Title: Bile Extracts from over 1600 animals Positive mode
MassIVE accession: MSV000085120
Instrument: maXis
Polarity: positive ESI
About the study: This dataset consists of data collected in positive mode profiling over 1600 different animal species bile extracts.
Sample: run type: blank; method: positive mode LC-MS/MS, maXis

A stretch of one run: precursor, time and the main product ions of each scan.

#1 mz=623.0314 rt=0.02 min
125.9867 4, 287.9425 5, 289.9390 7, 290.9254 5, 329.9561 4, 331.9532 9, 333.9496 6, 349.9620 5, 351.9573 6, 353.9487 6, 373.9654 4, 393.9696 25, 413.9740 12, 415.9705 16, 455.9845 17, 457.9845 6, 475.9916 26, 477.9900 37, 478.9880 6, 540.0049 99, 541.0068 14, 558.0159 33, 623.0309 100

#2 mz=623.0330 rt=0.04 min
125.9882 6, 269.9358 4, 287.9488 6, 289.9421 8, 291.9361 6, 309.9520 4, 329.9567 5, 331.9500 13, 349.9655 4, 351.9603 9, 353.9574 6, 371.9640 4, 373.9652 7, 393.9690 21, 413.9718 18, 415.9733 15, 416.9602 5, 455.9883 23, 456.9919 4, 457.9808 8, 475.9944 25, 477.9893 50, 478.9843 4, 540.0064 97, 541.0088 15, 558.0177 35, 559.0214 6, 623.0322 100

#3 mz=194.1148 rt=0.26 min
107.0436 76, 108.0467 8, 109.0530 11, 135.0405 100, 136.0441 14, 153.1382 5, 194.1186 11

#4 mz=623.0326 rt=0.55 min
269.9345 4, 289.9437 8, 292.9214 4, 331.9552 13, 333.9465 4, 351.9571 10, 373.9613 4, 393.9698 24, 395.9644 4, 413.9789 15, 415.9720 15, 455.9886 23, 475.9938 19, 477.9906 41, 478.9903 5, 540.0067 100, 541.0095 12, 558.0168 35, 623.0303 89

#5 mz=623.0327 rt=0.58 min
204.9714 4, 269.9384 6, 287.9465 5, 289.9441 6, 291.9417 5, 331.9529 13, 333.9481 5, 351.9574 9, 352.9429 4, 353.9626 4, 354.9446 5, 393.9678 26, 395.9666 4, 413.9741 15, 415.9741 10, 455.9864 21, 457.9792 5, 475.9940 20, 477.9894 37, 478.9927 4, 540.0064 100, 541.0099 11, 558.0168 33, 559.0181 6, 623.0333 96

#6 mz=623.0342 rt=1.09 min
269.9336 5, 287.9488 5, 289.9422 7, 291.9364 5, 311.9484 4, 329.9584 6, 331.9526 10, 351.9568 9, 353.9520 5, 373.9612 5, 393.9682 26, 395.9607 5, 413.9797 13, 415.9712 13, 455.9883 20, 457.9834 5, 475.9920 26, 477.9261 4, 477.9884 37, 540.0061 100, 541.0135 12, 558.0159 30, 623.0329 87

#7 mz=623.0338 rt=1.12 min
125.9871 4, 204.9711 4, 287.9470 4, 289.9428 9, 290.9250 5, 291.9424 6, 292.9224 4, 331.9511 12, 333.9375 5, 351.9606 9, 353.9547 6, 393.9674 24, 395.9695 4, 413.9762 20, 415.9711 13, 455.9897 26, 457.9815 8, 475.9930 26, 477.9901 51, 478.9948 5, 540.0071 98, 541.0065 11, 558.0171 36, 559.0226 4, 623.0298 100

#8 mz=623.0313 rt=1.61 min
287.9485 5, 289.9421 7, 291.9356 5, 331.9511 11, 333.9434 5, 351.9615 12, 353.9474 5, 391.9717 4, 393.9687 23, 395.9581 5, 413.9756 14, 415.9698 14, 455.9883 17, 457.9791 7, 475.9916 23, 477.9897 39, 478.9795 5, 540.0070 100, 541.0087 12, 558.0194 32, 623.0304 86

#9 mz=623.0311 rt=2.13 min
267.9407 4, 287.9478 4, 289.9409 9, 329.9565 5, 331.9545 17, 351.9590 10, 352.9442 4, 353.9535 5, 393.9709 26, 395.9651 5, 413.9807 14, 415.9723 18, 455.9864 21, 457.9809 7, 475.9917 22, 477.9900 41, 478.9956 6, 540.0063 100, 541.0109 17, 558.0154 35, 559.0156 6, 623.0341 90

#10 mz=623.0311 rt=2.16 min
125.9861 4, 287.9442 5, 289.9424 9, 291.9392 5, 309.9527 4, 311.9453 4, 329.9544 5, 331.9553 16, 351.9582 11, 352.9478 5, 353.9552 7, 373.9637 4, 393.9690 28, 395.9612 4, 413.9760 15, 415.9689 15, 455.9846 19, 457.9854 9, 475.9943 20, 477.9904 44, 478.9915 6, 540.0045 100, 541.0092 12, 558.0178 29, 623.0318 100

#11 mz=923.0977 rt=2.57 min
301.0112 8, 301.0714 100, 302.0717 12, 303.0633 7

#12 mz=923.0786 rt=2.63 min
226.0206 4, 301.0694 100, 302.0748 14, 303.0637 6, 323.0574 5

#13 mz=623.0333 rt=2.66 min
245.9341 4, 287.9478 6, 289.9369 8, 290.9252 6, 291.9399 5, 329.9591 5, 331.9518 12, 351.9603 7, 352.9453 6, 353.9569 5, 373.9683 5, 391.9755 4, 393.9709 24, 413.9788 19, 415.9709 14, 416.9668 4, 455.9879 20, 457.9875 8, 475.9961 23, 477.9921 42, 478.9745 6, 540.0079 94, 541.0039 14, 558.0194 36, 623.0327 100

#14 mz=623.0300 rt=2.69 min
125.9875 5, 269.9349 4, 287.9461 5, 289.9421 6, 331.9525 14, 351.9554 6, 353.9550 6, 373.9638 4, 393.9694 22, 395.9692 4, 413.9763 13, 415.9686 12, 455.9876 18, 457.9815 6, 475.9908 20, 477.9870 37, 540.0055 100, 541.0079 12, 558.0184 26, 623.0317 89

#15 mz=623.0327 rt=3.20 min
287.9494 6, 289.9425 7, 291.9372 5, 309.9518 4, 311.9347 4, 329.9574 4, 331.9536 14, 333.9420 4, 351.9604 11, 353.9558 6, 391.9738 5, 393.9700 26, 395.9632 6, 413.9752 17, 415.9685 17, 416.9512 4, 455.9878 24, 457.9811 7, 475.9932 22, 477.9904 42, 478.9691 4, 478.9907 5, 540.0080 100, 541.0115 14, 558.0177 29, 623.0337 92

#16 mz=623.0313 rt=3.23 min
125.9848 4, 248.9774 4, 287.9558 4, 289.9424 9, 290.9272 6, 311.9474 4, 331.9527 12, 333.9408 4, 351.9554 7, 352.9467 4, 353.9517 5, 373.9583 5, 391.9813 5, 393.9712 23, 411.9785 4, 413.9745 14, 415.9728 16, 455.9849 21, 457.9857 6, 475.9960 26, 477.9877 38, 478.9840 7, 540.0052 96, 541.0063 12, 558.0190 33, 623.0323 100

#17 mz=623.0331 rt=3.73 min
269.9375 5, 287.9458 7, 289.9443 7, 291.9399 5, 329.9611 5, 331.9501 10, 333.9518 5, 351.9562 7, 354.9502 4, 373.9670 6, 393.9698 25, 395.9671 5, 413.9751 16, 415.9739 13, 416.9621 5, 455.9850 21, 457.9800 7, 475.9888 21, 477.9872 36, 478.9812 5, 540.0049 95, 541.0111 13, 558.0198 31, 559.0287 6, 623.0302 100

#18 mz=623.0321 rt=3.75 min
125.9865 4, 247.9259 5, 269.9374 6, 287.9524 4, 289.9421 8, 290.9292 7, 291.9316 4, 311.9391 5, 331.9511 10, 333.9498 6, 351.9599 11, 373.9660 4, 393.9691 23, 395.9671 4, 413.9766 17, 415.9718 15, 455.9863 20, 457.9851 6, 475.9890 23, 477.9875 38, 478.9767 5, 540.0065 100, 541.0065 11, 558.0142 34, 559.0170 4, 623.0322 96

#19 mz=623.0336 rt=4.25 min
125.9876 4, 287.9464 5, 289.9436 8, 290.0076 4, 290.9255 6, 329.9644 5, 331.9532 15, 351.9611 10, 352.9414 4, 353.9554 5, 373.9685 5, 391.9730 4, 393.9692 23, 395.9669 4, 413.9372 4, 413.9775 14, 415.9744 15, 455.9889 19, 457.9825 9, 475.9941 20, 477.9898 36, 478.9764 5, 539.9109 7, 540.0047 94, 541.0027 11, 558.0164 27, 559.0114 4, 623.0324 100

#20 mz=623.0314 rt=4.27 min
287.9449 7, 289.9461 6, 291.9352 7, 309.9497 5, 311.9550 6, 329.9585 7, 331.9522 15, 351.9587 10, 353.9556 4, 373.9673 5, 393.9684 26, 395.9615 5, 413.9749 22, 415.9706 14, 455.9871 20, 457.9817 8, 475.9931 21, 477.9897 42, 478.9807 4, 539.8863 4, 540.0079 100, 541.0086 12, 558.0179 33, 559.0236 5, 623.0330 95

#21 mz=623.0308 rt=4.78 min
125.9836 4, 269.9326 5, 287.9460 4, 289.9431 9, 290.9263 4, 291.9290 4, 292.9246 5, 311.9482 4, 331.9499 15, 333.9437 6, 351.9610 10, 353.9488 7, 393.9709 22, 395.9477 5, 413.9732 13, 415.9741 13, 455.9929 23, 457.9879 9, 475.9932 26, 477.9875 35, 478.9867 4, 540.0065 100, 541.0084 11, 558.0198 31, 623.0324 90

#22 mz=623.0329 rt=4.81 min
125.9875 5, 269.9405 4, 274.9301 5, 287.9424 7, 289.9400 10, 290.9278 5, 291.9370 4, 329.9537 6, 331.9554 15, 333.9451 5, 351.9590 11, 352.9466 4, 353.9538 4, 393.9703 24, 395.9647 4, 411.9827 6, 413.9773 20, 415.9731 20, 416.9553 4, 455.9869 22, 457.9871 7, 475.9936 22, 477.9878 45, 539.9046 5, 540.0062 96, 541.0045 13, 558.0151 39, 623.0325 100

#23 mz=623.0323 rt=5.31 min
167.9977 4, 245.9373 4, 287.9442 6, 289.9411 7, 291.9371 5, 329.9550 5, 331.9526 14, 333.9468 4, 351.9588 11, 352.9426 4, 353.9538 7, 371.9749 6, 393.9720 29, 395.9657 7, 413.9779 11, 415.9698 16, 455.9886 23, 457.9842 7, 475.9936 25, 477.9894 40, 478.9848 5, 494.0023 4, 496.0034 4, 540.0021 100, 541.0155 16, 558.0172 38, 559.0264 5, 623.0322 96

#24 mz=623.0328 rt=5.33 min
247.9261 5, 287.9495 6, 289.9414 8, 329.9561 4, 331.9522 15, 351.9570 8, 352.9533 5, 353.9521 4, 354.9397 5, 373.9616 7, 393.9670 28, 395.9626 6, 411.9838 6, 413.9758 17, 415.9746 11, 416.9499 5, 455.9841 22, 457.9830 11, 475.9939 23, 477.9878 39, 478.9860 7, 540.0101 100, 541.0124 15, 558.0153 38, 623.0331 88

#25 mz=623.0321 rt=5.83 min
248.9760 5, 269.9371 6, 287.9461 6, 289.9449 11, 290.9278 5, 291.9403 7, 309.9597 4, 329.9477 6, 331.9521 15, 351.9614 13, 352.9444 5, 353.9601 5, 391.9698 4, 393.9688 20, 411.9809 5, 413.9734 20, 415.9755 15, 416.9590 5, 455.9856 25, 457.9600 5, 475.9917 23, 477.9881 40, 478.9651 5, 478.9977 5, 540.0059 89, 541.0075 10, 558.0131 38, 623.0330 100

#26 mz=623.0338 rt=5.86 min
245.9372 4, 269.9382 5, 287.9418 6, 289.9413 5, 290.9221 8, 291.9301 5, 292.9267 5, 311.9478 6, 331.9517 17, 351.9556 8, 352.9446 6, 353.9473 6, 373.9575 4, 393.9696 29, 395.9669 6, 413.9788 15, 415.9742 16, 455.9877 21, 456.9867 5, 457.9804 7, 475.9978 28, 477.9867 45, 478.9987 7, 540.0031 100, 541.0079 13, 558.0186 32, 602.0237 5, 623.0361 93

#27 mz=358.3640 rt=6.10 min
96.0873 4, 102.0796 4, 172.9744 4, 224.9189 4, 311.2067 4, 314.3518 4, 340.3524 10, 341.3570 4, 343.3547 4, 356.2227 3, 358.3618 100

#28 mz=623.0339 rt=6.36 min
204.9716 5, 269.9374 9, 287.9467 7, 289.9431 9, 290.9262 6, 291.9325 6, 329.9620 6, 331.9530 10, 351.9607 11, 352.9446 5, 353.9528 8, 373.9611 7, 391.9664 6, 393.9713 24, 395.9641 5, 413.9852 15, 415.9760 14, 455.9890 22, 457.9699 7, 475.9962 34, 476.9919 6, 477.9901 46, 478.9888 8, 539.9009 7, 540.0049 100, 541.0170 8, 558.0267 36, 623.0316 97

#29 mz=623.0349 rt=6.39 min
125.9842 5, 269.9389 5, 287.9432 6, 289.9292 6, 290.9306 8, 331.9276 6, 331.9542 8, 333.9478 5, 351.9613 9, 352.9412 5, 373.9637 8, 391.9780 5, 393.9722 26, 395.9603 5, 411.9691 5, 413.9755 13, 415.9720 12, 455.9813 18, 457.9785 6, 475.9991 25, 477.9876 45, 478.9758 6, 540.0091 100, 540.9703 6, 541.0098 12, 558.0100 37, 559.0155 5, 623.0302 98

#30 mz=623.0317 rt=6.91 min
125.9875 11, 247.9309 5, 289.9348 11, 290.9231 7, 329.9582 8, 331.9478 22, 351.9557 9, 352.9339 5, 353.9477 6, 373.9590 5, 393.9630 25, 395.9546 7, 413.9720 14, 415.9732 21, 416.9643 7, 455.9911 25, 457.9901 10, 475.9458 10, 475.9966 23, 477.0050 5, 477.9905 44, 539.8442 5, 539.9058 9, 540.0079 100, 541.0058 14, 558.0225 38, 559.0239 6, 623.0331 88

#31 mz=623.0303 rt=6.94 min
125.9846 6, 248.9811 5, 289.9390 7, 290.9321 5, 292.9193 6, 329.9554 4, 331.9525 14, 333.9470 7, 349.9667 5, 351.9598 10, 353.9568 4, 373.9590 5, 391.9803 6, 393.9694 25, 395.9465 4, 411.9822 4, 413.9740 16, 415.9750 11, 416.9665 5, 455.9829 16, 457.9842 8, 475.9932 22, 477.9897 31, 478.9931 9, 540.0070 100, 541.0168 10, 558.0175 31, 623.0307 74

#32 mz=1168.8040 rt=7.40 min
115.0370 5, 158.9616 6, 263.2390 6, 264.2568 6, 265.2624 7, 282.2683 14, 300.2762 15, 355.0083 6, 424.3976 9, 646.6240 8, 647.5140 6, 647.5724 7, 653.5906 6, 664.6189 43, 665.6285 38, 666.5745 6, 666.6337 8, 682.5497 20, 682.6376 100, 683.6307 54, 684.6198 8, 684.6649 14, 725.5515 6, 807.6021 6, 1043.3826 9

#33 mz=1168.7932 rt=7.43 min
140.0647 6, 164.0436 5, 184.0645 8, 200.9498 5, 265.2366 6, 282.2238 5, 282.2753 16, 283.2684 5, 300.2875 5, 319.2751 6, 382.3695 5, 425.3773 6, 618.6281 5, 646.5933 14, 647.6079 6, 664.6279 52, 665.5786 10, 665.6266 22, 682.5361 10, 682.6282 100, 683.5621 21, 683.6415 34, 684.6437 12, 725.5207 6, 794.5758 5, 824.6223 5, 833.6427 5, 1164.7551 6

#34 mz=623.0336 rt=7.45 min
125.9867 9, 204.9741 6, 247.9299 8, 267.9424 6, 269.9383 9, 289.9406 23, 290.9192 8, 291.9359 9, 309.9515 7, 331.9494 16, 351.9655 8, 353.9392 8, 353.9625 7, 354.9408 6, 393.9673 26, 395.9660 8, 413.9778 26, 415.9733 24, 455.9878 20, 457.9854 8, 475.9907 36, 477.9898 40, 478.9928 6, 539.9246 14, 540.0081 100, 541.0073 12, 558.0157 41, 623.0295 70

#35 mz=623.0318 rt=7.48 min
204.9710 9, 245.9399 5, 269.9376 6, 287.9486 5, 289.9406 7, 309.9567 4, 331.9566 11, 333.9430 6, 349.9620 5, 351.9550 10, 353.9584 5, 393.9710 23, 395.9604 8, 413.9732 15, 415.9758 20, 416.9417 6, 455.9747 11, 457.9838 6, 475.9454 6, 475.9910 22, 477.9863 36, 540.0034 100, 541.0024 12, 558.0140 22, 623.0323 73

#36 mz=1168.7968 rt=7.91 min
104.1055 4, 109.0282 5, 226.9490 8, 282.2762 17, 283.2627 5, 300.3119 8, 382.3718 4, 424.3742 11, 425.3758 6, 460.7695 4, 628.6074 5, 646.6050 16, 647.5751 9, 662.6390 8, 664.5290 8, 664.6259 57, 665.6218 24, 666.4854 4, 666.6228 6, 680.6589 4, 682.4801 6, 682.6345 100, 683.5311 10, 683.6387 52, 684.6400 12, 685.6193 6, 809.6215 5

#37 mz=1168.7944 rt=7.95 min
135.0031 5, 226.9347 4, 226.9537 8, 282.2746 13, 283.2678 5, 318.3001 10, 327.1123 4, 424.3773 8, 646.5856 9, 646.6293 11, 647.6179 5, 664.5267 5, 664.6215 58, 665.6207 32, 666.6262 10, 681.6816 5, 682.4142 5, 682.4586 8, 682.6340 100, 683.6346 47, 684.6418 10, 782.5663 4, 930.9750 4, 1164.7600 8, 1165.5577 4, 1165.7202 7

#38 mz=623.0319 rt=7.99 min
245.9370 6, 269.9346 5, 289.9433 5, 291.9371 8, 329.9675 4, 331.9454 9, 333.9454 6, 349.9704 5, 351.9235 6, 351.9643 10, 353.9433 6, 354.9487 5, 371.9439 6, 373.9723 7, 391.9823 7, 393.9608 18, 413.9797 16, 415.9759 10, 455.9887 19, 457.9846 6, 475.9920 22, 477.9858 25, 496.0123 5, 540.0089 100, 540.9958 10, 558.0197 27, 559.0051 6, 623.0349 76

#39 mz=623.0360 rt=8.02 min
204.9713 11, 247.9222 5, 269.9368 9, 289.9372 9, 290.9263 6, 291.9392 7, 311.9478 7, 329.9540 7, 331.9445 10, 349.9617 6, 351.9548 11, 352.9473 6, 373.9598 7, 393.9711 28, 394.9760 6, 395.9648 7, 411.9758 7, 413.9731 24, 415.9651 9, 455.9811 17, 457.9971 6, 475.9926 15, 477.9881 47, 478.9751 6, 540.0061 100, 540.9961 18, 558.0166 18, 623.0327 90

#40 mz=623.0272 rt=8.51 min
247.9329 7, 248.9826 8, 287.9450 8, 289.9418 12, 290.9260 6, 292.9237 6, 311.9441 7, 331.9495 12, 333.9376 6, 349.9184 6, 351.9552 11, 353.9521 14, 354.9323 8, 373.9533 6, 393.9698 40, 394.9648 7, 395.9585 6, 413.9774 19, 415.9251 7, 415.9703 10, 455.9929 25, 475.9913 32, 477.9893 34, 539.9218 9, 540.0068 100, 541.0076 16, 558.0122 23, 623.0336 83

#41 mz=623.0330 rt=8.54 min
125.9874 7, 226.9461 7, 245.9340 7, 267.9391 7, 269.9453 7, 288.9086 6, 289.9424 22, 290.9288 7, 311.9485 7, 331.9478 6, 351.9613 11, 352.8039 7, 353.9462 7, 353.9705 7, 393.9248 8, 393.9671 27, 394.9729 7, 413.9786 18, 415.9662 17, 455.9911 22, 475.9930 27, 477.9876 50, 539.8992 11, 540.0057 100, 541.0058 11, 557.9470 9, 558.0164 36, 623.0301 95

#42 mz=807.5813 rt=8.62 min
146.9556 5, 146.9780 20, 184.0703 100, 185.0695 12, 200.9501 13, 216.9208 8, 226.9567 7, 264.9237 5, 284.8170 5, 527.2712 6, 603.5305 5, 621.4807 5, 622.5150 4, 624.4753 4, 624.5598 12, 625.4984 9, 625.5662 7, 626.4998 6, 626.5924 9, 627.5831 4, 748.6024 5, 749.5320 5, 750.5042 7

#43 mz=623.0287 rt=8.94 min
158.9583 18, 216.9102 8, 226.9393 15, 267.9394 8, 269.9409 7, 289.9334 7, 311.9527 7, 331.9518 12, 340.3464 10, 351.9551 12, 353.9557 10, 354.9370 7, 391.9649 8, 393.9717 19, 395.9556 7, 413.9717 21, 415.9602 7, 455.9868 18, 456.9816 11, 457.9891 11, 475.9518 8, 475.9959 20, 477.9903 45, 539.9337 7, 540.0040 100, 541.0074 8, 558.0236 24, 623.0287 75

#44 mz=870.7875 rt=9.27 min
158.9145 7, 158.9565 7, 200.9493 19, 216.9212 20, 226.8751 6, 226.9477 100, 227.9484 12, 260.9479 7, 268.9651 8, 270.9720 12, 294.9347 10, 315.1683 5, 325.9136 7, 336.9146 5, 352.8747 10, 362.9158 19, 394.9031 8, 404.9117 8, 420.8867 7, 430.9097 12, 437.9269 7, 460.8520 10, 462.7992 5, 462.8739 7, 528.8670 5, 755.5156 5, 804.5254 5

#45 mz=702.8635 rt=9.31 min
158.9257 9, 158.9614 36, 200.9504 16, 216.9190 10, 226.9482 100, 252.8767 7, 294.9335 9, 296.9078 5, 298.9270 4, 362.9160 16, 457.8431 4, 616.5220 4

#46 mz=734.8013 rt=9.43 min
129.9716 4, 135.0020 8, 158.9610 16, 184.0754 8, 193.0349 4, 200.9490 14, 216.9215 7, 226.9499 100, 270.9794 9, 294.9373 6, 323.9796 6, 353.0972 5, 362.9172 8, 373.8744 5, 392.8686 5, 462.8599 5

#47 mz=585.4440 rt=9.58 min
132.9834 5, 134.9948 9, 158.9576 4, 175.9536 6, 176.0608 7, 200.9516 6, 204.8991 4, 214.9970 4, 216.9059 6, 216.9268 5, 226.9478 16, 283.8593 4, 529.3812 13, 530.4210 4, 585.4429 100

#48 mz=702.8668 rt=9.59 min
134.9960 5, 158.9612 36, 200.9469 5, 226.9480 100, 294.9333 4, 362.9195 12, 430.9024 5, 645.3638 5

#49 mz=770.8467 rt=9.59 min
107.9448 4, 158.9590 22, 200.9437 5, 226.9469 100, 227.9599 6, 294.9369 12, 362.9281 9

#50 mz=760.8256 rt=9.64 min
134.9947 9, 158.9593 8, 184.0364 8, 184.0715 24, 200.9478 21, 216.9163 33, 218.9125 19, 226.9498 100, 240.1002 4, 284.8140 4, 292.9672 5, 294.9336 5, 310.9326 5, 352.8690 8, 352.8980 7, 354.9010 5, 362.9149 12, 420.8912 7, 422.8736 4, 437.1887 5

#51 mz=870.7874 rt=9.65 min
111.0846 5, 134.0189 5, 158.9606 9, 176.0621 6, 190.9214 6, 200.9224 9, 200.9451 14, 200.9790 7, 210.0346 5, 216.9052 9, 226.9492 100, 227.9452 9, 243.9146 5, 270.9731 12, 331.0052 6, 362.8711 5, 362.9305 13, 377.2126 5, 394.8876 7, 396.9176 8, 421.9081 5, 430.9069 11, 463.1611 6, 498.9107 6, 540.8720 5, 732.8124 6
